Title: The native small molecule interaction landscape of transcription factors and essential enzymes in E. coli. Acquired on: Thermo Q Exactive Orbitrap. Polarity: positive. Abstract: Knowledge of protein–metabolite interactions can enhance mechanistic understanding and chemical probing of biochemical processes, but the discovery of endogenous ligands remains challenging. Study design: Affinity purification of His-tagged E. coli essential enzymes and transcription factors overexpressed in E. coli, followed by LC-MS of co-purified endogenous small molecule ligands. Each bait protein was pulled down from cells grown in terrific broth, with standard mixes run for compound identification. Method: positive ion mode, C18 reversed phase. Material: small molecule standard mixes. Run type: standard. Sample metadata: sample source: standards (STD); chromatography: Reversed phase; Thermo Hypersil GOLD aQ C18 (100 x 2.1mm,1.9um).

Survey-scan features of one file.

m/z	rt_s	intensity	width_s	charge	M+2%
231.030	167	1.8e4	13	-	-
519.241	167	1.6e4	16	-	-
520.334	168	5.5e4	6	-	-
195.102	168	2.1e4	22	-	-
269.211	168	1.7e4	27	-	-
179.070	168	1.6e4	24	-	-
426.155	169	2.5e5	5	1	-
435.156	169	8.4e4	4	-	-
243.113	169	5.9e4	4	-	-
407.161	169	4.8e4	4	-	-
257.969	170	1.2e5	5	-	-
257.129	170	9.6e4	5	-	-
441.298	170	2.3e4	27	-	-
188.165	171	8.2e4	5	-	-
247.027	171	4.1e4	8	-	-
239.959	172	4.5e4	6	-	-
342.079	172	3.3e4	8	-	-
193.122	172	2.7e4	46	-	-
197.154	172	1.7e4	8	-	-
317.101	173	2.6e5	7	-	-
324.202	173	2.2e5	9	1	-
417.101	173	1.1e5	4	-	-
298.097	173	1.1e5	5	-	-
277.130	173	1.0e5	5	-	-
376.175	173	9.3e4	6	-	-
355.071	173	9.1e4	5	-	-
316.107	173	9.0e4	4	-	-
406.093	173	8.3e4	4	-	-
374.067	173	8.2e4	4	-	-
251.128	173	7.6e4	7	-	-
312.073	173	7.4e4	7	-	-
284.107	173	5.6e4	4	-	-
165.051	173	5.6e4	8	-	-
367.045	173	5.2e4	4	-	-
196.133	173	5.0e4	4	-	-
562.290	173	4.5e4	4	-	-
197.077	173	4.4e4	74	-	-
246.862	173	4.3e4	7	-	-
463.087	173	4.0e4	9	-	-
313.071	173	3.7e4	6	-	-
201.865	173	3.7e4	9	-	-
178.123	173	2.5e4	12	-	-
160.990	173	2.3e4	24	-	-
506.598	173	2.3e4	48	-	-
199.169	173	1.9e4	29	-	-
163.061	174	2.3e5	5	-	-
221.103	174	2.2e5	5	-	-
173.961	174	2.0e5	8	-	-
434.181	174	1.7e5	7	1	-
377.074	174	1.7e5	4	-	-
353.140	174	1.6e5	4	-	-
347.119	174	1.3e5	4	-	-
341.119	174	1.1e5	4	-	-
182.069	174	1.1e5	5	-	-
284.152	174	1.0e5	4	-	-
193.072	174	1.0e5	4	-	-
174.291	174	9.8e4	5	-	-
207.087	174	8.8e4	4	-	-
207.684	174	8.1e4	5	-	-
383.065	174	7.4e4	4	-	-
367.119	174	6.8e4	4	-	-
180.063	174	5.5e4	5	-	-
341.066	174	5.2e4	4	-	-
235.155	174	5.1e4	5	-	-
199.021	174	4.3e4	7	-	-
304.905	174	4.0e4	8	-	-
525.000	174	3.7e4	5	-	-
305.157	174	3.4e4	27	-	-
174.961	174	3.2e4	5	-	-
246.902	174	2.9e4	10	-	-
203.989	174	2.7e4	6	-	-
447.056	174	2.6e4	6	-	-
182.902	174	2.6e4	68	-	-
172.989	174	2.6e4	7	-	-
190.872	174	2.5e4	11	-	-
345.299	174	2.5e4	15	-	-
352.234	174	2.4e4	6	-	-
260.918	174	2.4e4	14	-	-
168.917	174	2.3e4	10	-	-
227.975	174	2.3e4	40	-	-
185.042	174	2.2e4	73	-	-
371.101	174	2.2e4	16	-	-
206.988	174	2.0e4	41	-	-
185.117	174	1.9e4	8	-	-
435.128	175	1.8e5	5	-	-
463.189	175	1.6e5	5	1	-
524.171	175	7.2e4	4	-	-
337.198	175	3.6e4	7	-	-
164.967	175	2.3e4	10	-	-
251.976	175	2.2e4	34	-	-
235.049	175	2.1e4	9	-	-
185.154	175	2.0e4	17	-	-
392.221	176	1.3e5	4	1	-
293.034	176	4.8e4	5	-	-
290.926	176	4.1e4	11	-	-
151.075	176	2.9e4	7	-	-
155.070	176	2.5e4	89	-	-
403.057	177	2.4e5	4	-	-
335.045	177	2.2e5	4	1	-
328.043	177	2.2e5	5	-	-
248.000	177	2.0e5	5	-	-
274.998	177	1.9e5	5	-	-
321.030	177	1.9e5	5	-	-
201.995	177	1.8e5	4	-	-
409.048	177	1.6e5	4	-	-
250.065	177	1.5e5	4	-	-
230.998	177	1.5e5	5	-	-
404.056	177	1.5e5	4	-	-
326.014	177	1.3e5	5	-	-
262.016	177	1.2e5	4	-	-
279.991	177	1.2e5	5	-	-
316.067	177	1.2e5	8	-	-
410.171	177	1.1e5	7	-	-
504.977	177	1.1e5	4	-	-
244.045	177	1.1e5	5	-	-
177.067	177	9.8e4	5	-	-
278.034	177	9.4e4	4	-	-
270.993	177	9.2e4	4	-	-
203.995	177	9.0e4	5	-	-
346.053	177	8.6e4	5	-	-
386.018	177	8.2e4	5	-	-
375.920	177	8.0e4	5	-	-
393.930	177	8.0e4	5	-	-
324.047	177	8.0e4	4	-	-
427.186	177	7.6e4	6	-	-
308.087	177	7.4e4	5	-	-
494.949	177	7.0e4	4	-	-
342.058	177	7.0e4	5	-	-
238.045	177	6.9e4	4	-	-
229.990	177	6.9e4	4	-	-
234.021	177	6.9e4	4	-	-
220.006	177	6.8e4	5	-	-
216.011	177	6.7e4	4	-	-
308.004	177	6.5e4	4	-	-
236.050	177	6.5e4	4	-	-
206.011	177	6.4e4	5	-	-
217.990	177	6.4e4	3	-	-
396.052	177	6.3e4	4	-	-
278.175	177	6.1e4	10	-	-
388.928	177	5.9e4	5	-	-
383.902	177	5.7e4	6	-	-
302.051	177	5.6e4	5	-	-
278.993	177	5.6e4	5	-	-
191.995	177	5.6e4	5	-	-
245.014	177	5.3e4	4	-	-
446.057	177	5.1e4	4	-	-
489.005	177	5.0e4	4	-	-
302.983	177	4.7e4	4	-	-
467.094	177	4.6e4	4	-	-
158.060	177	4.6e4	4	-	-
218.011	177	4.4e4	4	-	-
257.984	177	4.2e4	5	-	-
185.985	177	4.1e4	4	-	-
262.056	177	4.1e4	4	-	-
160.076	177	4.0e4	5	-	-
423.977	177	4.0e4	4	-	-
451.973	177	3.8e4	4	-	-
220.027	177	3.5e4	6	-	-
219.961	177	3.3e4	4	-	-
245.985	177	3.3e4	5	-	-
307.014	177	3.3e4	4	-	-
204.011	177	3.2e4	4	-	-
359.947	177	3.0e4	4	-	-
435.812	177	2.9e4	118	-	-
250.038	177	2.8e4	4	-	-
190.086	177	2.7e4	5	-	-
208.006	177	2.6e4	4	-	-
385.996	177	2.5e4	5	-	-
373.873	177	2.3e4	5	-	-
259.116	177	1.8e4	22	-	-
217.019	177	1.7e4	7	-	-
174.055	178	9.2e4	10	-	-
475.325	178	6.9e4	5	-	-
303.113	178	6.7e4	6	-	-
328.238	178	6.6e4	98	-	-
178.086	178	2.9e4	4	-	-
352.027	178	2.9e4	5	-	-
259.123	178	2.8e4	6	-	-
227.176	178	2.5e4	9	-	-
344.228	178	1.8e4	27	-	-
312.105	179	1.1e5	6	1	-
286.180	179	1.0e5	5	-	-
249.076	179	3.7e4	9	-	-
226.952	179	2.9e4	35	-	-
302.905	179	2.3e4	20	-	-
350.353	179	2.1e4	47	-	-
236.056	179	1.6e4	19	-	-
241.122	180	4.8e4	5	-	-
368.161	180	3.3e4	5	-	-
193.086	180	2.5e4	8	-	-
421.142	180	2.2e4	4	-	-
195.102	180	2.0e4	9	-	-
232.079	181	4.2e4	5	-	-
227.001	181	4.0e4	11	-	-
374.104	182	3.7e4	11	-	-
222.000	182	3.1e4	19	-	-
286.871	182	2.0e4	19	-	-
274.898	182	1.7e4	20	-	-
495.213	183	2.3e5	5	1	-
566.428	183	1.4e5	5	1	-
445.234	183	7.6e4	5	-	-
282.884	183	7.0e4	22	-	-
468.213	183	3.7e4	4	-	-
366.107	183	3.2e4	4	-	-
181.987	183	2.6e4	25	-	-
267.087	183	2.0e4	11	-	-
239.023	184	2.0e5	4	-	-
579.172	184	1.3e5	4	1	-
268.003	184	1.2e5	4	-	-
314.999	184	1.0e5	4	-	-
211.006	184	8.7e4	4	-	-
269.011	184	7.7e4	4	-	-
213.091	184	7.6e4	4	-	-
197.039	184	7.5e4	4	-	-
244.967	184	7.4e4	4	-	-
277.055	184	6.8e4	4	-	-
234.989	184	5.3e4	6	-	-
229.065	184	5.2e4	4	-	-
221.012	184	5.1e4	4	-	-
243.045	184	4.7e4	4	-	-
225.034	184	4.7e4	4	-	-
253.000	184	4.4e4	4	-	-
223.046	184	4.4e4	4	-	-
390.138	184	4.3e4	7	-	-
295.999	184	4.3e4	4	-	-
226.956	184	4.1e4	4	-	-
283.108	184	4.1e4	3	-	-
336.123	184	3.6e4	7	-	-
253.998	184	3.4e4	4	-	-
192.995	184	3.2e4	4	-	-
319.129	184	2.6e4	7	-	-
318.191	184	2.5e4	15	-	-
208.990	184	2.5e4	7	-	-
215.050	184	2.4e4	4	-	-
485.192	184	1.9e4	7	-	-
295.892	184	1.9e4	18	-	-
344.129	186	1.8e5	6	1	-
422.160	186	6.3e4	7	-	-
376.122	186	5.6e4	7	-	-
356.113	186	4.0e4	7	-	-
251.186	186	2.8e4	7	-	-
557.204	186	2.7e4	4	-	-
281.175	186	2.6e4	6	-	-
186.149	186	2.4e4	9	-	-
186.928	186	2.2e4	19	-	-
485.812	186	2.2e4	19	-	-
487.256	187	5.1e4	9	-	-
394.166	187	2.0e4	8	-	-
229.144	187	1.9e4	10	-	-
250.125	187	1.7e4	18	-	-
467.182	188	4.0e4	4	-	-
294.149	188	2.9e4	6	-	-
338.183	188	2.0e4	6	-	-
269.102	188	1.8e4	7	-	-
252.123	189	1.2e5	6	-	-
291.145	189	1.2e5	4	-	-
295.140	189	8.9e4	4	-	-
251.092	189	7.0e4	7	-	-
301.119	189	5.8e4	10	-	-
302.103	189	4.3e4	8	-	-
263.114	189	3.5e4	4	-	-
289.634	189	3.5e4	9	-	-
253.108	189	3.3e4	8	-	-
233.081	189	3.2e4	12	-	-
453.859	189	3.0e4	28	-	-
185.115	189	2.7e4	4	-	-
321.131	189	2.6e4	10	-	-
191.071	189	2.4e4	7	-	-
390.159	189	2.3e4	8	-	-
327.134	189	2.2e4	7	-	-
351.017	189	1.7e4	4	-	-
295.921	189	1.7e4	15	-	-
186.222	190	7.4e4	6	-	-
280.155	190	5.7e4	4	-	-
234.113	190	5.6e4	6	-	-
184.206	190	3.7e4	6	-	-
499.198	190	3.6e4	7	-	-
272.855	190	3.6e4	18	-	-
177.993	190	2.8e4	20	-	-
320.099	190	2.5e4	4	-	-
300.160	191	1.0e5	4	1	-
453.166	191	9.3e4	6	1	-
164.985	191	7.2e4	56	-	-
282.076	191	6.5e4	4	-	-
153.128	191	5.6e4	6	-	-
241.087	191	3.6e4	6	-	-
295.928	191	3.6e4	92	-	-
358.165	191	3.2e4	7	-	-
268.934	191	2.1e4	19	-	-
410.171	192	1.9e5	5	-	-
412.115	192	1.3e5	4	-	-
228.102	192	5.7e4	11	-	-
313.119	192	2.3e4	6	-	-
266.981	192	2.2e4	10	-	-
255.123	192	2.2e4	21	-	-
546.236	192	1.8e4	5	-	-
319.141	192	1.8e4	4	-	-
422.160	193	1.0e5	5	1	-
518.193	193	2.9e4	10	-	-
312.087	193	2.8e4	9	-	-
218.212	193	2.0e4	7	-	-
270.170	193	1.9e4	5	-	-
431.157	194	1.4e5	4	-	-
363.203	194	1.1e5	4	-	-
261.042	194	8.8e4	6	-	-
211.094	194	8.3e4	5	-	-
285.134	194	5.9e4	4	-	-
293.161	194	5.2e4	6	-	-
409.175	194	4.3e4	9	-	-
275.058	194	3.5e4	5	-	-
383.171	194	3.4e4	7	-	-
163.061	194	3.4e4	15	-	-
259.624	194	3.2e4	5	-	-
203.128	194	3.1e4	5	-	-
321.046	194	2.2e4	5	-	-
312.123	194	2.0e4	5	-	-
284.131	195	1.7e5	4	-	-
320.004	195	1.7e5	4	-	-
429.054	195	1.6e5	4	-	-
210.053	195	1.5e5	4	-	-
280.076	195	1.4e5	5	-	-
292.027	195	1.4e5	4	-	-
202.086	195	1.2e5	4	-	-
287.995	195	1.1e5	5	-	-
299.118	195	9.9e4	4	-	-
411.043	195	8.7e4	4	-	-
274.016	195	8.1e4	4	-	-
333.030	195	7.8e4	4	-	-
290.034	195	7.6e4	4	-	-
158.060	195	6.6e4	4	-	-
291.019	195	6.6e4	4	-	-
512.043	195	5.4e4	4	-	-
405.931	195	4.9e4	4	-	-
305.035	195	4.8e4	4	-	-
306.006	195	4.7e4	4	-	-
244.028	195	4.5e4	4	-	-
171.057	195	4.5e4	4	-	-
338.015	195	4.0e4	4	-	-
319.015	195	4.0e4	4	-	-
426.191	195	3.8e4	36	-	-
340.043	195	3.4e4	4	-	-
358.054	195	3.3e4	4	-	-
594.256	195	3.2e4	11	-	-
308.054	195	2.5e4	4	-	-
236.016	195	1.8e4	19	-	-
219.138	195	1.7e4	14	-	-
269.045	197	1.1e5	6	-	-
424.187	197	9.6e4	4	-	-
357.006	197	8.4e4	5	-	-
536.988	197	6.5e4	6	-	-
443.229	197	6.0e4	4	-	-
547.182	197	5.7e4	5	-	-
496.009	197	5.4e4	7	1	-
500.002	197	4.3e4	6	-	-
471.050	197	4.3e4	8	-	-
213.112	197	3.9e4	16	-	-
499.016	197	3.3e4	4	-	-
330.127	197	2.8e4	5	-	-
538.985	197	2.3e4	6	-	-
646.941	197	1.9e4	6	-	-
203.107	197	1.8e4	19	-	-
413.222	198	1.6e5	5	1	-
163.039	198	1.4e5	6	-	-
419.199	198	1.0e5	6	1	-
384.144	198	9.4e4	5	-	-
474.173	198	5.9e4	4	1	-
345.105	198	5.7e4	16	2	-
268.136	198	5.3e4	4	-	-
522.234	198	5.0e4	7	-	-
195.101	198	3.1e4	20	-	-
190.086	198	3.1e4	6	-	-
297.147	198	2.6e4	37	-	-
190.010	198	2.1e4	44	-	-
215.128	198	1.8e4	17	-	-
157.086	198	1.7e4	21	-	-
293.021	199	1.8e5	4	-	-
496.047	199	1.7e5	4	-	-
254.057	199	1.3e5	8	-	-
163.075	199	8.8e4	9	-	-
372.180	199	6.1e4	5	-	-
316.068	199	5.8e4	5	-	-
290.926	199	4.7e4	24	-	-
447.347	199	4.5e4	171	-	-
329.060	199	4.0e4	4	-	-
385.147	199	4.0e4	5	-	-
425.047	199	3.7e4	4	-	-
391.077	199	2.5e4	4	-	-
164.967	199	2.4e4	19	-	-
341.287	199	2.4e4	12	-	-
230.073	199	2.2e4	10	-	-
241.050	199	2.2e4	9	-	-
181.064	199	2.2e4	8	-	-
442.205	199	2.1e4	9	-	-
428.134	199	2.0e4	17	-	-
159.946	199	2.0e4	22	-	-
151.035	199	1.8e4	5	-	-
352.994	200	2.2e5	4	-	-
386.008	200	2.0e5	4	1	-
347.070	200	1.9e5	4	-	-
382.013	200	1.6e5	4	1	-
